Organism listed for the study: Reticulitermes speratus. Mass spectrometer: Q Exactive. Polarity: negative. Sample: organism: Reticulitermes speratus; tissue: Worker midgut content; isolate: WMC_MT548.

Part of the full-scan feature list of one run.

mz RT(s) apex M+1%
394.8397 917 1.7e4 -
296.8995 917 1.5e4 -
280.9080 917 1.4e4 -
234.9121 917 1.4e4 -
237.8970 917 1.4e4 -
446.9048 919 1.9e4 -
660.7076 919 1.6e4 -
414.9114 922 1.9e4 -
412.8643 922 1.5e4 -
572.7880 924 1.8e4 -
384.8836 924 1.6e4 -
459.3324 924 1.5e4 -
345.8922 924 1.4e4 -
409.3064 926 3.5e4 -
374.8456 926 2.0e4 -
397.8528 926 1.4e4 -
346.8729 926 1.4e4 -
539.8219 926 1.3e4 -
421.8416 927 1.5e4 -
480.9897 927 1.3e4 -
321.9041 929 1.9e4 -
485.8391 929 1.7e4 -
226.9268 929 1.5e4 -
662.4033 929 1.5e4 -
444.8867 929 1.4e4 -
459.8379 930 1.9e4 -
523.8486 930 1.8e4 -
374.8946 930 1.5e4 -
260.9828 930 1.4e4 -
494.8215 930 1.3e4 -
657.2566 932 1.6e4 -
534.8038 934 3.2e4 37
324.9075 934 3.1e4 -
498.7833 934 2.9e4 -
326.8517 934 2.3e4 -
410.8118 934 2.1e4 -
459.8040 934 1.9e4 -
340.8583 934 1.8e4 -
385.8334 934 1.8e4 -
318.9066 934 1.7e4 -
465.8190 934 1.7e4 -
321.8886 934 1.6e4 -
414.8766 934 1.6e4 -
237.9296 934 1.4e4 -
338.8750 934 1.4e4 -
378.8445 934 1.3e4 -
402.9382 934 1.3e4 -
540.8213 936 3.2e4 -
349.8667 936 3.1e4 -
332.8696 936 2.9e4 -
379.8768 936 2.2e4 -
348.8429 936 1.9e4 -
453.8567 936 1.6e4 -
490.8073 936 1.6e4 -
606.0730 936 1.6e4 -
318.8916 936 1.4e4 -
343.0446 936 1.3e4 -
751.4033 937 3.6e4 33
630.3764 937 3.3e4 -
426.9077 937 2.6e4 -
492.8047 937 2.1e4 -
783.4287 937 2.0e4 -
273.8813 937 1.5e4 -
295.9154 937 1.4e4 -
342.8243 937 1.3e4 -
488.8782 937 1.3e4 -
376.8907 939 2.0e4 -
530.8659 939 1.7e4 -
357.0602 939 1.5e4 -
421.8415 939 1.5e4 -
268.9721 941 1.5e4 -
341.8798 941 1.4e4 -
508.8732 943 1.8e4 -
338.8870 943 1.6e4 -
298.2463 944 1.4e4 -
511.7913 944 1.4e4 -
337.9159 944 1.3e4 -
445.8316 944 1.3e4 -
443.8644 946 1.4e4 -
410.9344 946 1.4e4 -
295.0431 949 1.5e4 -
444.8871 949 1.3e4 -
534.8038 950 2.1e4 -
420.8914 950 1.9e4 -
434.8924 950 1.4e4 -
703.2611 952 1.8e4 -
475.8090 954 1.6e4 -
344.9785 954 1.3e4 -
233.9462 955 3.6e4 -
236.9290 955 2.8e4 -
252.9160 955 1.8e4 -
241.9458 955 1.6e4 -
291.8745 955 1.4e4 -
340.9161 955 1.3e4 -
397.3060 957 2.0e4 -
397.8526 957 1.4e4 -
412.8646 958 1.5e4 -
439.8143 958 1.3e4 -
363.9034 958 1.3e4 -
599.3192 960 4.1e4 -
